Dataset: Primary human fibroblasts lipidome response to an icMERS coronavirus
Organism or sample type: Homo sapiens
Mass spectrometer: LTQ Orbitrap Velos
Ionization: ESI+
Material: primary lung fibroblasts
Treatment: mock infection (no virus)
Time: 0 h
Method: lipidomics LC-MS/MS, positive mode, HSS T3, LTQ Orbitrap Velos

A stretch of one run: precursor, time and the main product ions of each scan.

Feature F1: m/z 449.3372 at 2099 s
431.434;9999, 389.261;2702, 413.465;1493, 391.391;1391,
432.354;1027, 365.263;933, 390.305;815, 323.304;776,
393.311;720, 123.061;679, 433.175;658, 151.075;604,
165.089;583, 229.168;477, 99.080;406, 182.950;399,
305.275;395, 263.294;381, 133.993;358, 405.400;357,
374.126;354, 228.240;353, 347.339;351, 392.363;350,
163.170;327, 235.194;323, 447.485;321, 376.313;298

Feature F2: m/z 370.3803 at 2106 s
355.077;9999, 353.379;6240, 259.130;3772, 129.023;1550,
241.215;1443, 147.033;1087, 268.313;792, 356.129;757,
283.318;534, 245.135;349, 315.260;337, 313.302;262,
329.287;246, 335.337;230, 195.234;184, 311.211;183,
362.730;179, 312.198;166, 221.132;146, 231.171;134,
343.353;121, 223.201;121, 285.970;120, 255.299;104

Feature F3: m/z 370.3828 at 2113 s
352.357;9999, 109.101;473, 106.086;403, 97.101;387,
118.050;370, 95.085;361, 128.954;324, 123.117;280,
167.137;241, 121.060;217, 316.327;209, 322.931;193,
127.925;188, 142.912;181

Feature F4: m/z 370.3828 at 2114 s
352.373;9999, 335.397;1723, 355.074;1601, 334.389;503,
317.300;467, 296.318;457, 342.320;310, 340.396;293,
167.159;262, 123.134;226, 310.304;207, 109.120;197,
110.051;184, 281.247;158, 95.084;154, 241.292;146,
118.011;140, 269.298;135, 314.362;134, 298.322;129,
287.234;126, 356.217;121, 311.182;120, 329.212;103

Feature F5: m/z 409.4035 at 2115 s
391.398;9999, 151.082;1649, 392.400;1532, 193.213;1348,
349.366;1083, 137.093;1022, 123.119;968, 109.091;809,
165.134;671, 207.145;567, 279.231;550, 179.180;529,
221.249;489, 352.768;488, 251.303;470, 111.147;468,
139.146;462, 153.181;436, 382.468;433, 325.270;404,
181.109;388, 281.334;377, 400.292;367, 265.283;350,
381.401;349, 305.246;304, 351.343;295, 155.156;293

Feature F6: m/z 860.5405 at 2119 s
675.773;9999, 842.753;2925, 801.439;2597, 775.279;2112,
772.255;1969, 420.373;1774, 851.824;1744, 773.546;1725,
803.174;1587, 843.721;1545, 835.519;1435, 183.981;1371,
410.400;1227, 778.566;1219, 776.121;1041, 800.178;1030,
814.880;1010, 536.194;948, 710.366;945, 807.185;942,
496.468;922, 673.922;918, 515.446;878, 833.605;862,
511.680;752, 473.542;747, 677.866;712, 827.784;646

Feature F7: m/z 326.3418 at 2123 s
326.342;9999, 266.988;298, 266.005;148, 164.920;105,
298.310;103, 224.980;58

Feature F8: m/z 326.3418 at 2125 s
308.345;9999, 250.976;8461, 266.046;3017, 309.183;3010,
267.065;2685, 175.014;1623, 281.242;1329, 310.215;987,
191.179;825, 251.968;731, 299.251;728, 293.247;679,
285.347;651, 198.191;553, 290.301;546, 99.056;497,
228.264;492, 283.750;465, 86.098;438, 107.068;438,
272.269;424, 132.045;393, 110.991;363, 199.974;361,
239.259;360, 183.171;360, 226.140;358, 269.283;350

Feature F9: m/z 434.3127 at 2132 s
416.469;9999, 417.404;7090, 376.324;6237, 321.128;5595,
323.067;4068, 349.187;3788, 378.094;3485, 280.233;3002,
207.229;2285, 325.166;1813, 335.238;1750, 383.422;1543,
374.314;1429, 371.160;1390, 391.060;1357, 322.396;1312,
190.831;1235, 211.005;1223, 375.194;1213, 167.099;1171,
345.239;1103, 406.391;1038, 107.041;987, 182.124;980,
123.008;845, 235.227;815, 377.092;811, 231.195;804

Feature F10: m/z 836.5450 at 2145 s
651.761;9999, 777.655;1483, 749.774;1312, 751.428;887,
788.692;554, 357.281;516, 739.020;470, 381.408;455,
465.687;379, 779.448;352, 438.486;323, 754.934;319,
629.743;300, 550.665;275, 773.581;274, 283.175;271,
827.705;249, 598.289;247, 663.693;238, 760.602;222,
747.256;222, 509.429;218, 722.772;215, 471.550;204,
783.561;200, 367.450;199, 689.545;198, 652.585;193

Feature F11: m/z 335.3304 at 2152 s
335.335;9999, 123.117;2778, 109.101;1914, 167.143;1815,
125.096;1249, 121.101;1135, 191.179;1057, 137.132;1041,
95.085;1027, 97.101;980, 111.116;976, 149.133;971,
317.319;970, 125.132;712, 135.117;693, 177.164;614,
97.065;586, 163.147;483, 128.953;368, 107.085;353,
181.160;349, 94.884;274, 112.918;253, 240.181;251,
159.036;226

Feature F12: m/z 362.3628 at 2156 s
345.397;9999, 195.149;3740, 307.076;3188, 247.016;2954,
281.350;2573, 320.157;2348, 301.917;1904, 239.210;1859,
132.164;1618, 203.807;1577, 317.357;1391, 211.224;1345,
130.007;1286, 251.212;1222, 149.111;1155, 226.736;1032,
335.312;982, 135.086;917, 116.981;886, 286.358;823,
282.299;775, 136.113;768, 189.241;763, 134.128;737,
306.165;720, 132.981;705, 162.203;699, 260.192;687

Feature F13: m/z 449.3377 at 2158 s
431.454;9999, 391.340;1875, 389.413;1605, 407.471;1492,
404.443;1155, 375.245;1081, 433.436;947, 307.339;875,
403.684;823, 305.343;768, 323.312;742, 273.217;654,
417.470;609, 139.135;542, 308.306;515, 441.207;488,
393.442;444, 401.670;439, 293.367;438, 195.215;419,
387.396;419, 163.133;406, 383.360;399, 377.462;394,
361.437;381, 359.396;379, 365.379;371, 376.399;354

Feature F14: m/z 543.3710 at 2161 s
525.599;9999, 526.549;7172, 483.326;4043, 508.454;3855,
496.437;3559, 535.699;2756, 497.663;2418, 459.095;2333,
485.432;2326, 487.529;1817, 426.384;1697, 457.995;1528,
498.582;1527, 469.282;1510, 292.281;1455, 371.102;1305,
486.416;1289, 353.357;1135, 500.457;1124, 524.679;1043,
499.374;1017, 476.913;924, 507.557;906, 368.043;855,
151.103;821, 513.321;790, 286.329;788, 484.512;786

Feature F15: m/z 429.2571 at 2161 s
429.255;9999, 373.193;3869, 98.984;1516, 411.362;1134,
359.028;1005, 341.017;798, 208.953;622, 149.045;500,
317.129;448, 393.352;439, 370.962;314, 361.962;229,
371.956;224, 128.954;198, 135.080;159, 123.118;154,
177.164;147, 309.283;133, 177.130;129, 346.076;121,
130.045;118, 215.105;114

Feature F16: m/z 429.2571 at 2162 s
411.389;9999, 373.209;9491, 318.939;4824, 341.033;4689,
303.226;3117, 393.414;1974, 343.287;1510, 271.271;1172,
374.358;1138, 371.217;1092, 402.309;901, 342.220;861,
289.234;790, 243.277;790, 181.129;764, 317.032;726,
359.264;724, 285.259;699, 412.350;691, 369.386;659,
257.239;431, 189.206;426, 367.388;402, 360.212;399,
215.073;347, 247.286;314, 209.008;307, 229.166;305

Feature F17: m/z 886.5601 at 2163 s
509.327;9999, 701.884;6450, 485.433;4824, 868.042;4597,
801.469;4411, 864.925;3527, 855.614;3166, 868.737;2463,
869.811;2384, 799.771;2134, 502.543;1949, 558.336;1946,
659.449;1837, 826.387;1753, 851.014;1733, 623.322;1689,
802.530;1669, 828.320;1556, 559.207;1531, 844.664;1365,
626.689;1263, 740.576;1231, 776.886;1175, 648.492;1161,
507.332;1147, 791.538;1100, 741.286;1092, 750.965;1044

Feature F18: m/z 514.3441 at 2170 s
514.345;9999, 458.282;4670, 402.219;2046, 326.189;162,
252.115;161, 308.176;83, 270.124;68, 490.159;59,
326.299;55, 142.824;55, 133.066;50

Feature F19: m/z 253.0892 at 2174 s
235.151;9999, 194.978;2005, 197.135;1927, 207.174;1811,
211.120;1677, 217.119;1450, 151.170;1034, 179.084;1031,
59.032;976, 165.170;688, 236.097;594, 156.933;565,
174.946;552, 138.999;526, 211.989;463, 126.946;367,
169.073;357, 154.100;348, 141.058;347, 135.076;329,
193.062;328, 97.075;291, 221.173;268, 109.007;263,
155.156;231, 177.078;202, 149.006;189, 137.090;172

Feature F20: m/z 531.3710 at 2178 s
513.421;9999, 473.344;4114, 514.569;3454, 487.540;2974,
469.676;2618, 489.535;2208, 486.314;2164, 475.318;2129,
446.872;2027, 399.233;1957, 443.195;1957, 371.460;1911,
471.421;1863, 391.466;1710, 313.367;1580, 265.055;1165,
419.399;1074, 441.185;1063, 457.514;1031, 386.234;1023,
502.576;1019, 297.210;980, 490.273;969, 237.151;868,
355.219;860, 377.418;859, 205.028;834, 216.019;828

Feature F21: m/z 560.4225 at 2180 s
543.493;9999, 473.444;9486, 542.427;7421, 501.463;5772,
502.466;5409, 475.316;5241, 541.648;4191, 515.454;4076,
498.377;3416, 516.350;3410, 504.480;3345, 497.159;3342,
441.353;3177, 503.467;2659, 514.705;2593, 525.469;2389,
500.365;2169, 544.224;2127, 464.973;2051, 385.106;1929,
444.335;1852, 427.433;1606, 529.820;1535, 518.326;1445,
334.317;1390, 517.474;1380, 329.284;1375, 486.450;1304

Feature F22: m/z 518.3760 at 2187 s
417.255;9999, 361.193;6630, 473.318;5004, 305.130;177

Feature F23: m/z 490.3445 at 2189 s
472.438;9999, 473.413;4531, 481.480;1348, 446.377;1242,
482.224;1229, 391.396;1020, 405.204;766, 454.402;741,
352.396;707, 374.220;678, 449.270;674, 330.176;622,
346.279;604, 431.202;597, 371.368;562, 402.334;540,
395.413;509, 430.456;491, 363.395;483, 334.345;477,
455.293;470, 184.108;465, 178.119;463, 317.310;448,
432.956;415, 289.308;384, 344.196;378, 434.179;373

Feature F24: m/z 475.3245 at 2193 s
363.199;9999, 362.196;6147, 419.262;5322, 418.259;1500,
361.193;1218, 475.323;984, 306.134;710, 307.137;623,
305.130;299, 417.246;183, 345.881;118, 327.800;115,
115.051;102, 274.123;101

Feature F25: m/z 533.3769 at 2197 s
473.579;9999, 474.526;3491, 524.907;965, 475.506;678,
516.465;572, 487.659;514, 459.488;509, 477.358;345,
488.758;325, 472.054;315, 451.358;240, 491.976;219,
415.123;202, 364.343;193, 181.130;188, 449.202;176,
255.216;163, 391.763;161, 499.319;159, 419.365;149,
485.359;149, 403.346;144, 435.534;140, 457.276;140,
460.250;138, 142.916;137, 351.386;130, 448.273;127

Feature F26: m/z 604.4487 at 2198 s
132.051;9999, 473.412;2890, 586.408;2856, 587.354;1810,
568.696;848, 541.462;686, 546.559;486, 417.496;444,
474.331;402, 545.459;368, 520.240;353, 533.514;333,
345.390;319, 429.098;305, 265.141;298, 519.392;289,
181.064;288, 492.488;280, 396.214;250, 506.584;245,
530.764;239, 419.295;220, 330.971;219, 528.496;219,
411.480;215, 484.521;215, 512.999;215, 595.555;215

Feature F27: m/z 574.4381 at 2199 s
556.601;9999, 516.460;7498, 515.409;4977, 557.616;3919,
565.540;2652, 475.525;2464, 489.354;2144, 514.468;2096,
529.599;1889, 473.371;1882, 511.482;1679, 425.524;1198,
555.584;1129, 327.207;1122, 474.535;1034, 500.974;963,
487.785;958, 319.379;905, 430.264;888, 539.731;880,
380.427;855, 119.061;843, 538.701;838, 307.122;803,
477.100;795, 448.265;778, 517.581;752, 366.359;744

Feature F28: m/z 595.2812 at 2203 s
578.335;9999, 239.139;3628, 322.012;3598, 577.680;2441,
576.557;598, 535.601;583, 510.174;501, 537.474;314,
550.559;291, 559.758;229, 539.459;225, 519.682;196,
221.280;185, 549.556;176, 465.254;175, 491.467;170,
494.549;151, 325.266;149, 483.438;143, 586.529;137,
532.679;136, 371.020;132, 423.421;119, 354.112;118,
518.133;112, 551.439;107, 452.263;104, 461.708;104

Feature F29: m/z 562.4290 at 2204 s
544.596;9999, 467.173;8578, 545.506;5283, 329.066;3281,
517.278;1849, 502.292;1738, 477.399;1495, 506.494;1296,
468.046;1072, 475.495;1059, 476.324;1037, 526.824;1008,
519.218;921, 444.093;892, 535.275;891, 504.514;880,
503.441;850, 251.988;822, 501.528;815, 407.118;802,
554.748;765, 484.297;685, 462.430;657, 343.273;632,
530.606;616, 423.286;563, 540.248;563, 515.662;553

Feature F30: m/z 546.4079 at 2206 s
473.281;9999, 529.528;6025, 528.500;3432, 502.167;956,
486.481;954, 490.457;932, 460.996;871, 511.503;830,
487.563;825, 485.763;765, 527.658;607, 197.127;451,
488.481;449, 397.246;434, 503.148;428, 458.948;398,
374.341;374, 292.245;363, 297.195;361, 409.889;349,
489.413;334, 313.201;332, 507.915;325, 347.369;318,
140.178;314, 322.382;309, 222.014;304, 420.375;301

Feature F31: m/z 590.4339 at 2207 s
573.284;9999, 395.254;3545, 396.318;2185, 394.360;2001,
505.450;1418, 530.311;1382, 447.344;837, 295.265;640,
468.544;619, 506.188;599, 554.911;576, 531.061;555,
546.453;550, 452.543;517, 577.038;508, 450.394;453,
533.617;436, 383.443;423, 283.291;421, 459.913;415,
544.646;397, 554.003;389, 496.878;375, 486.692;371,
574.045;365, 458.354;353, 532.406;348, 460.672;339

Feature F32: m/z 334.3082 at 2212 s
316.288;9999, 317.187;2346, 279.016;2322, 275.279;2062,
202.185;1914, 273.299;1900, 327.122;1844, 271.159;1766,
190.183;1578, 163.051;1493, 220.268;1327, 216.985;1311,
123.015;1191, 215.183;1162, 213.263;1119, 162.014;1037,
292.360;1008, 165.109;975, 289.320;918, 138.109;892,
238.844;859, 252.173;777, 290.945;765, 159.128;748,
82.109;674, 150.956;633, 249.201;618, 298.285;557

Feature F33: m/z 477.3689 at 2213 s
459.512;9999, 460.371;3259, 421.302;2890, 420.383;2055,
419.437;1899, 417.307;1722, 469.375;1001, 392.157;855,
432.445;825, 461.120;581, 109.105;576, 193.139;544,
321.035;544, 364.426;518, 433.707;511, 441.428;480,
222.169;478, 332.214;448, 165.122;447, 255.283;421,
195.151;413, 436.345;396, 376.189;390, 357.239;389,
405.445;383, 412.244;376, 151.111;359, 449.444;346

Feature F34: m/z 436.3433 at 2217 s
391.307;9999, 419.367;5449, 418.407;1338, 296.304;385,
389.863;289, 323.057;258, 148.946;180, 109.038;155,
179.031;147, 376.205;145, 401.374;137, 151.141;137,
324.144;124, 380.298;115, 392.343;108, 197.023;106,
363.379;100

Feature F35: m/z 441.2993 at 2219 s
423.519;9999, 315.302;9331, 356.317;7268, 424.509;7212,
422.895;3529, 283.241;2560, 301.313;2488, 269.184;2413,
329.214;2353, 367.331;2319, 357.112;1936, 385.460;1910,
343.251;1703, 399.350;1681, 309.284;1594, 405.385;1534,
149.014;1359, 287.304;1304, 245.149;1266, 173.202;1153,
395.458;1122, 335.042;1063, 153.165;958, 320.384;921,
383.706;867, 413.361;842, 409.420;797, 223.128;795

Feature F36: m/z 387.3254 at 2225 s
201.035;9999, 369.342;2802, 219.111;964, 173.018;952,
370.390;779, 329.146;342, 202.088;286, 187.146;246,
327.180;245, 275.206;238, 165.204;222, 205.112;221,
345.288;220, 229.204;217, 269.163;216, 302.713;215,
331.063;214, 343.282;206, 255.159;197, 160.999;190,
131.006;180, 132.941;175, 135.108;169, 351.412;163,
159.017;162, 145.024;152, 303.366;148, 169.026;147

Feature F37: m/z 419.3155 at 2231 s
275.080;9999, 127.047;9491, 293.189;4873, 85.063;3393,
261.153;1272, 71.048;1222, 279.234;1195, 141.057;1037,
289.105;951, 401.383;897, 113.071;881, 149.054;607,
307.270;549, 167.027;399, 374.254;214, 273.015;166,
247.182;144, 363.113;134, 361.188;132, 359.381;115,
292.330;105

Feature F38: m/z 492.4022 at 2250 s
270.209;9999, 447.429;1543, 271.247;614, 474.379;370,
292.327;352, 475.394;219, 483.481;103

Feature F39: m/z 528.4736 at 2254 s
510.457;9999, 511.531;5947, 470.527;4480, 444.310;2812,
469.490;2580, 483.798;2374, 443.343;2197, 520.626;2095,
468.348;1673, 493.557;1337, 403.313;1216, 472.763;1108,
497.678;1077, 457.337;933, 171.189;915, 440.729;813,
465.450;811, 519.688;760, 485.340;754, 414.653;727,
518.837;677, 384.192;624, 446.721;622, 383.198;544,
427.010;508, 137.011;489, 272.283;485, 342.258;479

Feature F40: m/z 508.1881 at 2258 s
459.143;9999, 237.002;2898, 490.431;1665, 489.589;521,
311.092;395, 491.548;359

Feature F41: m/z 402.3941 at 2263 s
114.977;9999, 283.281;4218, 385.284;3584, 384.360;3554,
85.070;1842, 141.097;1293, 297.229;1010, 97.058;1009,
347.261;840, 337.401;736, 349.271;693, 317.143;680,
169.173;669, 366.410;635, 127.046;596, 370.412;571,
358.141;562, 197.116;555, 109.140;525, 113.097;520,
246.265;513, 174.937;501, 163.137;475, 129.012;475,
315.109;460, 328.093;453, 318.316;442, 177.123;439

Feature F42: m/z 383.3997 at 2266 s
366.345;9999, 347.248;8010, 323.342;7262, 111.093;4338,
268.333;3739, 339.365;2902, 298.344;2794, 109.117;2511,
327.202;2486, 253.260;2375, 115.099;2222, 247.249;1971,
281.319;1965, 149.069;1825, 355.406;1778, 368.869;1767,
297.182;1610, 284.355;1505, 325.990;1490, 255.133;1455,
348.381;1442, 257.241;1435, 325.158;1357, 227.191;1342,
83.015;1309, 301.288;1302, 93.128;1250, 263.100;1240

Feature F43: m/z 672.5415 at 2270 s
560.534;9999, 475.468;4538, 612.546;2780, 655.635;1300,
627.533;817, 561.543;688, 654.611;673, 536.158;509,
501.522;504, 597.575;441, 363.413;409, 613.834;360,
518.605;355, 500.549;304, 574.681;288, 321.333;262,
617.149;242, 585.730;239, 637.387;238, 614.588;224,
657.762;216, 476.517;215, 556.639;206, 503.037;171,
598.593;167, 138.041;156, 577.397;153, 588.219;143

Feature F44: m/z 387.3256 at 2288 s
201.051;9999, 369.388;3239, 173.023;759, 219.182;668,
149.067;442, 302.833;383, 313.264;356, 295.236;345,
202.109;283, 324.375;249, 355.250;232, 329.366;228,
145.025;218, 121.157;210, 211.095;207, 171.054;194,
346.980;194, 135.112;182, 301.339;179, 327.322;173,
267.170;172, 92.996;168, 185.053;165, 229.202;161,
231.177;160, 255.042;156, 187.145;155, 159.060;140

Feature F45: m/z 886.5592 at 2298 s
701.896;9999, 801.440;6923, 473.120;5307, 820.100;5174,
854.989;5133, 828.216;5018, 824.193;3406, 799.972;3390,
761.938;2543, 561.678;2416, 826.862;2323, 672.876;2138,
774.608;2097, 851.307;2077, 848.254;2015, 712.684;2006,
424.389;1931, 829.273;1920, 844.849;1850, 868.628;1721,
852.491;1556, 739.678;1391, 265.106;1213, 861.532;1143,
842.030;1126

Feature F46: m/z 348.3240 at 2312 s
330.392;9999, 86.093;2238, 167.168;2148, 288.156;2113,
154.161;2070, 331.315;1284, 289.027;1202, 339.756;1059,
195.105;969, 289.913;920, 303.311;864, 292.256;839,
194.192;793, 211.192;764, 210.057;713, 248.250;705,
125.151;681, 112.075;574, 96.109;553, 97.070;496,
246.157;434, 128.976;410, 207.038;410, 278.316;387,
176.191;284

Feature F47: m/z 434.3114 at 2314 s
311.225;9999, 322.896;9315, 416.439;8930, 417.403;7529,
376.319;4084, 375.303;2851, 378.375;2390, 399.353;2190,
398.300;1854, 350.237;1693, 388.284;1673, 374.361;1587,
235.151;1402, 291.325;1344, 294.267;1225, 368.433;1197,
324.982;1136, 321.058;1120, 360.181;1080, 371.442;1067,
348.901;1052, 105.097;1027, 427.202;1026, 165.213;814,
304.314;803, 312.297;786, 229.181;776, 317.278;721

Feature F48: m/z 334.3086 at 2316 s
316.292;9999, 276.346;5361, 306.295;3984, 292.099;3504,
137.854;2876, 125.056;2211, 316.995;2145, 277.179;2090,
180.177;2073, 134.090;1955, 110.085;1330, 241.249;1248,
274.216;1200, 222.116;1176, 120.140;1138, 141.016;1135,
264.192;1106, 299.367;904, 202.820;812, 245.293;614,
228.941;555

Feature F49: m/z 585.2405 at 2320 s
568.179;9999, 211.155;2383, 340.038;1813, 566.755;567,
193.046;113, 565.654;109, 475.339;101

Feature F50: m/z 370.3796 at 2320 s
352.357;9999, 325.329;1088, 324.324;337, 106.086;296,
128.107;293, 340.358;254, 128.953;230, 142.122;212,
277.026;201, 342.369;200, 321.318;181, 303.308;179,
95.086;178, 123.118;169, 307.176;143, 131.953;141,
264.024;124, 236.795;115, 236.807;111

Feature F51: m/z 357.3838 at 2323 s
287.005;9999, 312.327;8393, 128.953;8135, 339.343;6922,
184.206;6838, 209.077;5970, 97.901;5164, 252.252;5158,
260.179;4203, 120.039;4022, 121.866;3919
